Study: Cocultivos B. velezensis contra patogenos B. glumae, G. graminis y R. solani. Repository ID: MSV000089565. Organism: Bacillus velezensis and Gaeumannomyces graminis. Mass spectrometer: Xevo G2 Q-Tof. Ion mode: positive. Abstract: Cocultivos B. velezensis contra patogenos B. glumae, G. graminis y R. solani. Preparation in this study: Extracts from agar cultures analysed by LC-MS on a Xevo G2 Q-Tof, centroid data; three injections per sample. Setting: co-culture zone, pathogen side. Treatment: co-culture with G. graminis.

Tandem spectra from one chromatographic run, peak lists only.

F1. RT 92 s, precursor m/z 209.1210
77.042; 13%,
95.051; 7%,
107.052; 100%,
108.056; 7%,
115.059; 3%,
135.085; 14%,
136.087; 2%

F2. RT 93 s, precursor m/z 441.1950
103.056; 15%,
105.073; 100%,
106.077; 9%,
107.053; 17%,
115.059; 10%,
117.071; 8%,
121.003; 9%,
133.068; 52%,
135.083; 16%,
173.097; 11%,
177.039; 8%,
193.030; 18%,
211.050; 9%,
441.198; 67%

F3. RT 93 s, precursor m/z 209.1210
77.041; 15%,
91.051; 2%,
91.059; 4%,
95.052; 13%,
107.053; 100%,
108.056; 5%,
115.057; 3%,
135.084; 16%

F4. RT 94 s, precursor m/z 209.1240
72.049; 5%,
73.053; 4%,
77.041; 24%,
91.060; 7%,
95.051; 12%,
102.044; 5%,
107.052; 100%,
108.055; 12%,
109.104; 12%,
122.946; 5%,
125.037; 4%,
135.084; 11%,
136.085; 5%,
146.069; 11%

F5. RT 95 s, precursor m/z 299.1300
88.023; 8%,
103.961; 6%,
116.055; 100%,
118.053; 4%,
121.915; 46%,
123.916; 8%,
130.089; 6%,
144.083; 6%,
148.026; 5%,
149.031; 4%,
149.947; 65%,
151.941; 20%,
152.959; 4%,
200.928; 4%

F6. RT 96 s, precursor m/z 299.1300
88.022; 6%,
108.062; 7%,
115.052; 7%,
116.054; 92%,
117.062; 11%,
117.975; 6%,
118.991; 7%,
119.975; 6%,
119.983; 7%,
121.915; 49%,
123.915; 22%,
149.946; 100%,
150.956; 6%,
151.945; 34%

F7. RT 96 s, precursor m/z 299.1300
72.040; 4%,
88.026; 10%,
100.079; 7%,
116.057; 100%,
117.073; 4%,
117.976; 5%,
121.914; 18%,
123.912; 18%,
149.948; 76%,
151.943; 29%,
158.196; 8%,
165.072; 8%,
186.223; 7%,
190.980; 4%

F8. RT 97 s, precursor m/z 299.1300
88.025; 12%,
100.077; 15%,
103.958; 15%,
116.047; 20%,
116.055; 75%,
121.902; 7%,
121.917; 54%,
122.917; 5%,
123.908; 24%,
149.948; 100%,
151.945; 44%,
158.193; 25%,
186.227; 31%,
190.982; 6%

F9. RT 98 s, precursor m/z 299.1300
100.078; 18%,
103.961; 18%,
116.056; 100%,
117.059; 12%,
121.916; 27%,
123.911; 41%,
149.947; 100%,
149.988; 9%,
151.943; 79%,
158.194; 29%,
167.956; 13%,
168.957; 6%,
169.960; 8%,
186.226; 22%

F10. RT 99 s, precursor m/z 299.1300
88.022; 31%,
105.957; 38%,
115.961; 14%,
116.057; 78%,
121.913; 83%,
123.917; 12%,
123.939; 28%,
139.056; 13%,
149.946; 100%,
151.946; 17%,
151.959; 10%,
156.177; 17%,
158.198; 26%,
186.227; 29%

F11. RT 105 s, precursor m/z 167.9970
68.987; 7%,
77.039; 11%,
108.007; 31%,
109.012; 39%,
110.019; 9%,
115.060; 8%,
124.028; 26%,
134.009; 7%,
134.065; 20%,
135.018; 100%,
136.024; 21%,
137.011; 7%,
143.085; 17%,
167.995; 14%

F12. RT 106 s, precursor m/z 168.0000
65.043; 9%,
77.043; 18%,
80.056; 10%,
90.037; 19%,
92.054; 8%,
96.964; 8%,
108.006; 11%,
109.013; 31%,
110.025; 22%,
124.024; 23%,
134.063; 9%,
135.017; 100%,
136.028; 20%,
165.077; 8%

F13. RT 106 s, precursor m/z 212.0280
92.053; 9%,
108.006; 10%,
109.013; 23%,
110.021; 9%,
122.010; 8%,
124.024; 18%,
135.017; 81%,
136.025; 37%,
137.017; 6%,
165.981; 24%,
166.981; 5%,
167.998; 100%,
168.999; 9%,
169.990; 6%

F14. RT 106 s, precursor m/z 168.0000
74.102; 6%,
77.041; 12%,
80.051; 12%,
96.966; 8%,
108.005; 17%,
109.004; 9%,
109.014; 20%,
110.021; 12%,
124.025; 13%,
127.045; 12%,
135.017; 100%,
136.023; 25%,
152.075; 6%,
167.998; 30%

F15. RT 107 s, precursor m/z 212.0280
77.043; 4%,
92.055; 8%,
102.037; 5%,
108.008; 11%,
109.013; 15%,
110.026; 8%,
111.010; 5%,
124.025; 25%,
135.017; 65%,
136.024; 41%,
165.979; 30%,
166.986; 5%,
167.996; 100%,
169.001; 10%

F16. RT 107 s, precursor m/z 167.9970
91.039; 6%,
92.984; 7%,
108.007; 45%,
109.016; 34%,
110.014; 9%,
110.021; 8%,
124.024; 27%,
128.061; 10%,
134.016; 12%,
135.017; 100%,
136.021; 25%,
151.055; 11%,
166.068; 7%,
167.998; 21%

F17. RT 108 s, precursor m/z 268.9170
97.067; 7%,
110.011; 7%,
135.087; 10%,
140.986; 15%,
165.970; 10%,
171.943; 100%,
172.946; 8%,
173.949; 10%,
181.059; 11%,
189.101; 24%,
189.959; 15%,
198.929; 10%,
229.922; 64%,
247.938; 42%

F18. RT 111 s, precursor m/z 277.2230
77.041; 45%,
79.056; 53%,
81.073; 38%,
91.056; 63%,
93.072; 49%,
95.089; 28%,
105.077; 25%,
107.090; 49%,
132.906; 42%,
133.916; 100%,
147.111; 30%,
149.909; 49%,
150.919; 35%,
167.925; 24%

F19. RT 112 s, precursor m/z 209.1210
77.042; 10%,
78.990; 8%,
89.936; 6%,
91.054; 6%,
102.035; 4%,
107.051; 100%,
108.054; 11%,
121.107; 7%,
135.019; 7%,
135.085; 7%,
142.963; 7%,
146.070; 10%,
147.069; 4%,
168.006; 9%

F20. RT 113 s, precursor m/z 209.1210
77.043; 50%,
78.987; 7%,
95.052; 13%,
96.961; 4%,
107.052; 100%,
116.056; 6%,
118.067; 6%,
120.952; 19%,
135.080; 5%,
136.093; 17%,
146.064; 18%,
165.076; 6%,
167.997; 10%,
182.023; 5%

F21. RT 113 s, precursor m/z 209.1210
77.047; 8%,
79.056; 4%,
93.074; 7%,
95.056; 5%,
96.966; 4%,
96.991; 6%,
106.907; 9%,
107.054; 100%,
107.081; 11%,
108.057; 13%,
120.051; 4%,
120.956; 5%,
135.085; 11%,
186.091; 15%

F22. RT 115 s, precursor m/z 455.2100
79.061; 13%,
105.073; 93%,
107.050; 16%,
115.059; 20%,
129.073; 19%,
133.065; 18%,
135.011; 21%,
139.041; 34%,
193.039; 25%,
211.044; 41%,
260.971; 12%,
296.181; 23%,
411.818; 18%,
455.210; 100%

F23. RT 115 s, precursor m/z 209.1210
77.041; 22%,
78.989; 5%,
79.058; 7%,
91.061; 3%,
95.052; 4%,
102.043; 3%,
107.052; 100%,
115.059; 5%,
117.906; 3%,
120.044; 3%,
132.018; 3%,
135.084; 10%,
141.959; 2%,
197.007; 4%

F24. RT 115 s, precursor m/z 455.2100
133.067; 23%,
135.086; 16%,
145.066; 9%,
146.102; 8%,
164.025; 22%,
173.100; 10%,
193.036; 7%,
207.024; 6%,
208.052; 7%,
218.080; 7%,
285.799; 7%,
338.123; 12%,
389.850; 11%,
455.210; 100%

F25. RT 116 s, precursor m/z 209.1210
77.039; 7%,
78.989; 15%,
79.011; 5%,
80.987; 6%,
84.965; 4%,
95.052; 20%,
102.041; 6%,
107.052; 100%,
124.022; 6%,
130.958; 4%,
135.019; 7%,
135.084; 18%,
169.074; 4%,
194.012; 8%

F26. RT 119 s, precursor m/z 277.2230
77.044; 32%,
79.057; 40%,
91.057; 37%,
93.073; 34%,
95.085; 47%,
105.073; 31%,
132.908; 92%,
133.915; 79%,
135.049; 48%,
149.910; 100%,
150.918; 84%,
151.928; 34%,
163.041; 36%,
167.922; 36%

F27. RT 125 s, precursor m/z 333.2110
80.999; 7%,
91.056; 100%,
92.060; 13%,
105.040; 5%,
165.071; 5%,
208.035; 5%,
230.097; 5%,
240.280; 18%,
241.288; 8%,
258.886; 10%,
258.905; 10%,
259.879; 15%,
259.899; 12%,
276.900; 49%

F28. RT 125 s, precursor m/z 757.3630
105.066; 4%,
107.053; 8%,
117.070; 3%,
130.053; 3%,
135.084; 46%,
135.172; 2%,
156.066; 4%,
173.100; 3%,
209.121; 23%,
290.142; 21%,
441.108; 2%,
458.226; 13%,
666.659; 3%,
757.362; 100%

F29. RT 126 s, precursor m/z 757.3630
94.070; 3%,
107.045; 8%,
130.048; 3%,
135.084; 31%,
161.096; 6%,
173.106; 3%,
209.117; 37%,
290.147; 8%,
334.146; 4%,
458.224; 32%,
549.255; 5%,
633.078; 4%,
682.315; 7%,
757.364; 100%

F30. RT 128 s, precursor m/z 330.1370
91.056; 4%,
116.053; 4%,
127.058; 4%,
128.065; 8%,
129.073; 20%,
140.056; 3%,
156.079; 9%,
166.069; 9%,
167.077; 6%,
170.063; 5%,
183.073; 27%,
184.081; 100%,
185.080; 9%,
202.092; 6%

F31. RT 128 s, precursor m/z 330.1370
91.057; 3%,
116.052; 4%,
128.064; 10%,
129.073; 20%,
156.085; 10%,
166.069; 13%,
167.074; 11%,
170.064; 3%,
183.073; 19%,
184.080; 100%,
185.081; 10%,
202.093; 7%,
209.878; 4%,
211.873; 4%

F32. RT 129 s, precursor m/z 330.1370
91.056; 7%,
127.059; 4%,
128.064; 6%,
129.071; 36%,
156.086; 9%,
166.069; 17%,
167.075; 12%,
183.070; 34%,
184.079; 100%,
184.114; 4%,
185.083; 13%,
202.088; 7%,
211.874; 5%,
212.077; 18%

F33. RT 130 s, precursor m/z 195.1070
77.041; 21%,
78.048; 8%,
79.056; 10%,
83.015; 7%,
91.057; 100%,
103.058; 17%,
104.065; 11%,
105.075; 16%,
107.089; 7%,
115.057; 29%,
116.063; 6%,
117.074; 23%,
135.084; 8%,
163.072; 9%

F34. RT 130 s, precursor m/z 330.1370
91.057; 6%,
128.062; 3%,
129.073; 14%,
155.054; 4%,
156.086; 7%,
166.070; 10%,
167.077; 11%,
183.072; 19%,
184.080; 100%,
185.084; 8%,
202.092; 4%,
211.865; 5%,
212.062; 5%,
212.104; 5%

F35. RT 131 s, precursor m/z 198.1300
72.942; 5%,
78.989; 10%,
91.057; 48%,
92.059; 5%,
116.977; 13%,
117.070; 6%,
120.951; 26%,
130.060; 8%,
138.955; 100%,
139.071; 12%,
139.955; 10%,
156.969; 16%,
167.078; 10%,
167.090; 5%

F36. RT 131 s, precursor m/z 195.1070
77.041; 27%,
78.047; 7%,
79.056; 9%,
83.017; 11%,
91.057; 100%,
92.061; 7%,
103.058; 12%,
104.064; 7%,
105.072; 11%,
107.089; 6%,
115.056; 21%,
117.072; 21%,
138.954; 6%,
163.074; 8%

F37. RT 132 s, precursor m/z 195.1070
77.042; 52%,
79.057; 16%,
83.015; 16%,
91.057; 100%,
92.061; 13%,
103.058; 15%,
105.072; 26%,
107.053; 8%,
107.090; 9%,
115.058; 42%,
117.073; 19%,
118.076; 9%,
138.955; 29%,
156.966; 10%

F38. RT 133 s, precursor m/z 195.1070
77.041; 27%,
78.051; 14%,
79.058; 18%,
83.015; 13%,
91.057; 100%,
105.073; 28%,
107.055; 12%,
109.071; 11%,
115.058; 32%,
117.072; 20%,
135.049; 10%,
135.084; 19%,
138.955; 21%,
156.967; 16%

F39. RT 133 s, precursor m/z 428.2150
180.085; 16%,
181.091; 8%,
183.072; 11%,
184.078; 9%,
195.072; 12%,
196.080; 10%,
208.079; 13%,
264.144; 14%,
282.155; 23%,
283.154; 8%,
292.137; 100%,
293.142; 9%,
310.150; 46%,
311.159; 11%

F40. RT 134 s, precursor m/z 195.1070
77.029; 15%,
77.042; 46%,
78.039; 14%,
79.055; 23%,
83.019; 18%,
91.059; 100%,
92.063; 12%,
103.057; 34%,
107.056; 20%,
115.059; 25%,
117.076; 15%,
138.956; 64%,
147.083; 10%,
177.088; 10%

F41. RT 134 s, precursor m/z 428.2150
180.079; 7%,
183.069; 18%,
184.075; 9%,
194.103; 15%,
195.072; 17%,
196.081; 11%,
220.076; 11%,
254.150; 7%,
264.142; 11%,
282.155; 23%,
292.138; 100%,
293.138; 21%,
310.149; 62%,
311.152; 9%

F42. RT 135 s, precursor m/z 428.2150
129.082; 9%,
166.073; 10%,
180.089; 14%,
183.070; 14%,
184.084; 22%,
193.089; 9%,
195.074; 17%,
196.081; 9%,
264.147; 17%,
265.144; 23%,
282.158; 30%,
292.140; 100%,
310.154; 50%,
311.153; 19%

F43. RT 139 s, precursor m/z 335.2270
91.060; 22%,
115.060; 36%,
119.051; 20%,
139.042; 25%,
142.067; 19%,
146.063; 29%,
147.047; 55%,
162.060; 21%,
188.072; 100%,
200.077; 33%,
202.079; 33%,
206.085; 64%,
206.097; 24%,
258.890; 20%

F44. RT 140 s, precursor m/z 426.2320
135.085; 18%,
184.081; 11%,
198.101; 7%,
212.069; 10%,
228.067; 56%,
229.067; 10%,
240.062; 11%,
256.061; 100%,
257.066; 31%,
258.075; 6%,
292.135; 39%,
293.138; 14%,
300.106; 7%,
310.146; 13%

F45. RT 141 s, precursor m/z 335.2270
91.058; 30%,
93.072; 21%,
126.006; 21%,
128.124; 22%,
133.071; 14%,
143.054; 18%,
145.071; 22%,
147.047; 25%,
148.042; 17%,
162.058; 31%,
188.073; 47%,
206.090; 100%,
216.069; 21%,
276.896; 40%

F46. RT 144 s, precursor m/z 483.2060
125.077; 3%,
127.060; 3%,
131.061; 3%,
192.121; 4%,
217.100; 4%,
245.093; 4%,
269.222; 6%,
297.104; 3%,
330.158; 5%,
341.801; 4%,
360.158; 12%,
365.828; 4%,
377.041; 4%,
483.203; 100%

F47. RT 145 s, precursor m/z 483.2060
81.036; 3%,
84.085; 9%,
89.957; 3%,
135.089; 3%,
172.127; 22%,
189.084; 4%,
209.136; 3%,
242.120; 4%,
318.095; 3%,
330.258; 4%,
415.191; 4%,
426.805; 4%,
448.327; 5%,
483.207; 100%

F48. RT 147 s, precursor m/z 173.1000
77.040; 9%,
89.041; 19%,
91.057; 31%,
104.047; 8%,
105.084; 9%,
115.056; 100%,
116.063; 11%,
117.073; 9%,
128.065; 24%,
132.092; 10%,
133.070; 10%,
144.063; 13%,
145.070; 21%,
153.068; 8%

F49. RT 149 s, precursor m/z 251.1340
77.040; 13%,
92.060; 8%,
95.049; 8%,
106.077; 7%,
107.054; 100%,
117.059; 82%,
119.993; 8%,
122.982; 9%,
124.087; 10%,
132.907; 16%,
135.088; 15%,
149.907; 58%,
151.908; 10%,
167.915; 8%

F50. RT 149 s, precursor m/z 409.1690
113.086; 5%,
120.097; 6%,
130.165; 10%,
131.086; 6%,
134.070; 5%,
144.050; 5%,
202.134; 5%,
204.114; 5%,
207.105; 5%,
270.042; 5%,
289.111; 10%,
308.229; 8%,
313.126; 5%,
409.170; 100%

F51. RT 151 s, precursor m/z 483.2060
116.056; 14%,
135.084; 11%,
172.123; 10%,
173.106; 5%,
175.112; 3%,
203.129; 3%,
209.118; 7%,
290.149; 3%,
326.183; 3%,
374.170; 9%,
407.808; 7%,
423.171; 4%,
424.190; 4%,
483.210; 100%

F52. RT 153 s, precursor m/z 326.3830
88.026; 3%,
116.047; 4%,
150.914; 4%,
181.075; 2%,
186.226; 29%,
187.230; 5%,
207.882; 9%,
209.878; 100%,
210.875; 12%,
227.890; 50%,
228.884; 7%,
243.901; 2%,
245.903; 8%,
326.381; 55%

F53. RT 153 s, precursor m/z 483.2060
85.065; 7%,
107.052; 17%,
108.053; 5%,
135.084; 100%,
136.090; 11%,
145.066; 9%,
172.118; 7%,
173.094; 11%,
173.105; 29%,
174.108; 11%,
209.125; 12%,
274.070; 5%,
423.189; 41%,
483.202; 31%

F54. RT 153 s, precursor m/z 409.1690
88.023; 5%,
154.080; 5%,
163.038; 5%,
168.094; 5%,
198.035; 5%,
199.088; 5%,
259.100; 5%,
264.060; 6%,
280.261; 5%,
290.102; 5%,
320.263; 5%,
348.959; 5%,
392.189; 5%,
409.171; 100%

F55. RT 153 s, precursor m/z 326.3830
186.227; 25%,
187.228; 6%,
207.881; 6%,
209.878; 100%,
210.876; 8%,
211.876; 3%,
227.889; 37%,
228.884; 3%,
245.901; 5%,
326.385; 31%

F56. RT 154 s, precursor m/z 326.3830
156.078; 3%,
186.222; 14%,
206.926; 2%,
209.877; 100%,
210.878; 8%,
210.961; 2%,
225.888; 3%,
227.015; 4%,
227.888; 40%,
245.900; 6%,
326.382; 32%

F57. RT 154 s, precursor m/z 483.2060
107.053; 24%,
135.083; 100%,
145.068; 14%,
172.128; 6%,
173.100; 27%,
174.104; 7%,
208.122; 6%,
209.124; 27%,
210.126; 9%,
385.179; 5%,
423.187; 54%,
424.177; 12%,
424.211; 8%,
483.207; 30%

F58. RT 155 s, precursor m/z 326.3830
186.227; 25%,
198.928; 2%,
209.878; 100%,
210.875; 11%,
211.878; 2%,
225.891; 5%,
227.891; 59%,
228.887; 2%,
245.900; 8%,
246.916; 2%,
326.385; 15%

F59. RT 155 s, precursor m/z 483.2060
107.052; 16%,
115.053; 6%,
135.085; 100%,
137.091; 11%,
144.063; 8%,
173.100; 83%,
174.101; 16%,
191.108; 8%,
209.121; 37%,
283.271; 6%,
293.164; 9%,
423.186; 91%,
424.181; 20%,
483.207; 52%

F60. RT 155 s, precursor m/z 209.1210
77.043; 14%,
78.988; 14%,
79.989; 9%,
80.984; 6%,
100.028; 18%,
102.041; 5%,
107.052; 100%,
115.059; 5%,
136.095; 5%,
140.963; 6%,
142.064; 7%,
152.066; 9%,
168.064; 5%,
169.082; 7%

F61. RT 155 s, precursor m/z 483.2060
107.053; 24%,
135.084; 100%,
136.089; 8%,
172.119; 6%,
173.099; 41%,
174.101; 11%,
209.121; 12%,
210.126; 4%,
227.030; 6%,
275.089; 4%,
407.856; 4%,
423.187; 45%,
424.192; 14%,
483.204; 19%

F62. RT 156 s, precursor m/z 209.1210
77.045; 21%,
78.989; 34%,
79.983; 8%,
80.979; 11%,
107.051; 100%,
108.057; 14%,
120.961; 15%,
121.954; 14%,
122.951; 37%,
135.085; 18%,
136.078; 11%,
146.073; 11%,
165.079; 11%,
169.074; 10%

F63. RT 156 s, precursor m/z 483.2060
107.053; 14%,
116.072; 8%,
117.071; 4%,
131.049; 4%,
135.084; 100%,
136.083; 11%,
145.070; 6%,
173.100; 56%,
191.105; 4%,
209.123; 33%,
423.182; 81%,
424.192; 17%,
425.173; 12%,
483.203; 51%

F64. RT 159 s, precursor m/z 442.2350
166.070; 12%,
167.080; 8%,
180.086; 13%,
184.073; 16%,
194.102; 7%,
195.074; 11%,
196.082; 9%,
264.144; 31%,
265.149; 11%,
282.150; 19%,
292.141; 100%,
293.143; 16%,
310.149; 41%,
311.155; 8%

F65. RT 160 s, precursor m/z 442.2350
173.106; 9%,
180.085; 13%,
183.071; 7%,
184.079; 6%,
194.100; 7%,
195.073; 13%,
208.080; 9%,
244.102; 8%,
282.156; 36%,
292.139; 100%,
293.142; 28%,
310.150; 20%,
311.153; 11%,
347.822; 8%

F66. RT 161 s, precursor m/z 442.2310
173.089; 6%,
180.087; 8%,
184.079; 16%,
195.073; 9%,
201.028; 9%,
208.077; 9%,
254.161; 9%,
264.146; 22%,
282.155; 17%,
292.138; 100%,
293.140; 9%,
294.148; 8%,
310.149; 44%,
311.150; 6%

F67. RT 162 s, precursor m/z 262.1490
117.074; 3%,
145.071; 5%,
146.099; 4%,
172.079; 3%,
186.094; 20%,
187.101; 15%,
188.110; 11%,
203.136; 17%,
205.083; 4%,
232.101; 22%,
246.117; 100%,
247.122; 39%,
248.127; 5%,
262.148; 44%

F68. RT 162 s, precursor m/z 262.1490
91.057; 4%,
146.099; 6%,
160.117; 4%,
186.094; 16%,
187.100; 15%,
188.108; 4%,
202.129; 6%,
203.135; 18%,
206.088; 5%,
232.106; 16%,
246.117; 100%,
247.122; 49%,
248.122; 5%,
262.147; 22%

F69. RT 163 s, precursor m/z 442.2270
166.070; 6%,
180.085; 12%,
183.070; 10%,
184.079; 14%,
195.068; 10%,
196.078; 16%,
208.078; 6%,
264.138; 7%,
282.151; 11%,
292.139; 100%,
292.312; 5%,
293.138; 16%,
310.151; 36%,
311.146; 12%

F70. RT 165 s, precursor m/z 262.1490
145.089; 3%,
146.100; 4%,
173.087; 3%,
186.095; 12%,
187.102; 13%,
188.109; 4%,
202.128; 3%,
203.134; 12%,
206.087; 3%,
232.100; 11%,
246.117; 100%,
247.123; 31%,
248.127; 3%,
262.149; 25%

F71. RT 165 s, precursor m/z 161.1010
77.041; 59%,
91.057; 56%,
103.057; 62%,
105.073; 72%,
115.057; 51%,
116.064; 22%,
117.073; 35%,
121.068; 62%,
127.058; 38%,
128.064; 37%,
131.052; 100%,
132.058; 19%,
145.068; 64%,
146.075; 62%

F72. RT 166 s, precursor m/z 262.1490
146.101; 4%,
172.078; 3%,
186.096; 12%,
187.103; 9%,
188.112; 5%,
202.128; 4%,
203.134; 11%,
204.140; 4%,
206.084; 5%,
232.101; 12%,
246.117; 100%,
247.124; 32%,
248.128; 3%,
262.149; 26%

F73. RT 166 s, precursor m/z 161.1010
77.042; 37%,
91.056; 57%,
103.057; 50%,
104.062; 9%,
105.073; 58%,
115.057; 44%,
116.062; 17%,
117.074; 25%,
121.068; 44%,
127.059; 40%,
128.065; 45%,
131.052; 100%,
145.068; 51%,
146.077; 50%

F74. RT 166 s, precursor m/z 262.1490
144.085; 4%,
145.068; 4%,
146.098; 4%,
186.096; 14%,
187.101; 13%,
188.108; 4%,
202.128; 5%,
203.135; 15%,
205.073; 4%,
232.103; 13%,
246.118; 100%,
247.122; 31%,
248.124; 6%,
262.150; 29%

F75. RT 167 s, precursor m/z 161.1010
77.041; 23%,
91.058; 47%,
102.051; 16%,
103.057; 49%,
105.073; 58%,
106.072; 16%,
115.056; 52%,
117.071; 43%,
121.067; 74%,
127.057; 33%,
128.065; 44%,
131.052; 100%,
145.069; 44%,
146.077; 39%

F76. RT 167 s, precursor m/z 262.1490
91.057; 4%,
130.066; 5%,
131.071; 4%,
146.067; 4%,
186.094; 10%,
187.102; 16%,
188.110; 6%,
202.128; 4%,
203.136; 20%,
206.088; 4%,
232.102; 15%,
246.117; 100%,
247.123; 37%,
262.150; 34%

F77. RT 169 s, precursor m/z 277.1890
77.043; 13%,
93.073; 11%,
132.906; 55%,
133.914; 99%,
135.048; 14%,
149.910; 100%,
150.919; 32%,
151.926; 14%,
167.918; 17%,
179.112; 43%,
195.916; 13%,
217.161; 25%,
218.170; 10%,
235.173; 21%

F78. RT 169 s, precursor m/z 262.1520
91.063; 10%,
146.109; 7%,
152.066; 11%,
173.073; 9%,
186.091; 8%,
187.102; 32%,
202.114; 11%,
203.143; 8%,
204.136; 13%,
205.079; 8%,
232.109; 17%,
234.096; 11%,
246.115; 100%,
247.122; 59%

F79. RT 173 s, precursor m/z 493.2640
77.040; 2%,
95.052; 13%,
105.076; 8%,
107.053; 49%,
107.087; 3%,
108.059; 2%,
135.084; 100%,
136.089; 5%,
147.085; 4%,
171.089; 3%,
173.101; 9%,
191.109; 2%,
209.126; 6%,
276.110; 2%

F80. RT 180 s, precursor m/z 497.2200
55.053; 11%,
77.038; 19%,
77.046; 11%,
92.102; 14%,
105.076; 60%,
106.079; 11%,
121.067; 28%,
132.086; 10%,
155.077; 14%,
166.080; 12%,
186.062; 11%,
331.184; 32%,
415.326; 12%,
497.227; 100%

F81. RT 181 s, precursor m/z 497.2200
91.061; 11%,
103.058; 18%,
105.072; 43%,
137.902; 11%,
185.080; 19%,
199.111; 10%,
227.130; 6%,
275.063; 6%,
318.097; 6%,
328.115; 9%,
376.218; 8%,
437.186; 10%,
463.282; 6%,
497.220; 100%

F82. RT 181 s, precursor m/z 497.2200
102.069; 7%,
103.059; 5%,
105.072; 25%,
106.075; 8%,
132.089; 5%,
133.108; 4%,
147.090; 4%,
186.087; 6%,
195.120; 4%,
199.099; 4%,
359.226; 7%,
375.206; 19%,
447.281; 5%,
497.224; 100%

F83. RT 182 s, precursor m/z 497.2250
134.077; 94%,
146.917; 40%,
158.983; 77%,
188.078; 59%,
211.093; 100%,
229.137; 62%,
230.038; 45%,
230.114; 47%,
322.125; 53%,
335.222; 94%,
394.158; 48%,
452.166; 90%,
476.360; 49%,
479.262; 88%

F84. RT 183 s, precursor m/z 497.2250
121.069; 3%,
138.036; 2%,
150.050; 2%,
195.101; 4%,
237.969; 4%,
250.091; 3%,
254.102; 2%,
257.066; 2%,
271.058; 3%,
349.057; 3%,
359.212; 7%,
368.132; 3%,
391.205; 6%,
497.222; 100%

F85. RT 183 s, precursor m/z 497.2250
144.957; 2%,
166.922; 2%,
188.043; 2%,
190.036; 2%,
208.034; 2%,
227.112; 2%,
228.073; 2%,
230.111; 4%,
239.098; 4%,
256.062; 2%,
273.237; 2%,
281.802; 2%,
380.162; 2%,
497.219; 100%

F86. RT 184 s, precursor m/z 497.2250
105.073; 3%,
121.067; 4%,
124.123; 3%,
149.073; 2%,
161.139; 3%,
194.106; 4%,
243.137; 2%,
255.023; 3%,
271.089; 4%,
283.264; 4%,
337.232; 3%,
373.216; 2%,
457.099; 2%,
497.219; 100%

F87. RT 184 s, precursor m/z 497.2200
129.067; 2%,
158.058; 15%,
179.077; 2%,
222.079; 2%,
228.065; 2%,
239.083; 2%,
248.101; 2%,
266.066; 2%,
313.015; 2%,
321.965; 3%,
339.157; 2%,
423.267; 2%,
437.196; 2%,
497.220; 100%

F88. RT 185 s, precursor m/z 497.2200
79.056; 3%,
107.049; 3%,
108.053; 3%,
157.065; 6%,
160.088; 3%,
175.118; 3%,
202.049; 3%,
243.044; 8%,
300.175; 3%,
309.015; 3%,
312.800; 5%,
417.284; 4%,
452.219; 3%,
497.224; 100%

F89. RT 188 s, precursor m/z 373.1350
135.048; 6%,
183.032; 16%,
211.029; 9%,
229.057; 4%,
271.065; 8%,
282.054; 3%,
283.067; 3%,
297.079; 12%,
300.067; 11%,
315.084; 4%,
325.083; 5%,
328.063; 9%,
343.087; 100%,
344.090; 16%

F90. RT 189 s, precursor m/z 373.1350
135.048; 4%,
183.032; 14%,
211.028; 9%,
228.046; 4%,
271.062; 7%,
283.063; 6%,
297.082; 9%,
299.057; 5%,
300.065; 14%,
315.088; 5%,
325.077; 5%,
328.065; 6%,
343.087; 100%,
344.089; 14%

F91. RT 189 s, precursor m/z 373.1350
135.047; 6%,
168.008; 4%,
183.035; 13%,
211.029; 8%,
271.067; 10%,
282.054; 5%,
283.061; 5%,
297.079; 13%,
300.068; 12%,
315.091; 8%,
325.075; 8%,
328.062; 10%,
343.087; 100%,
344.090; 12%
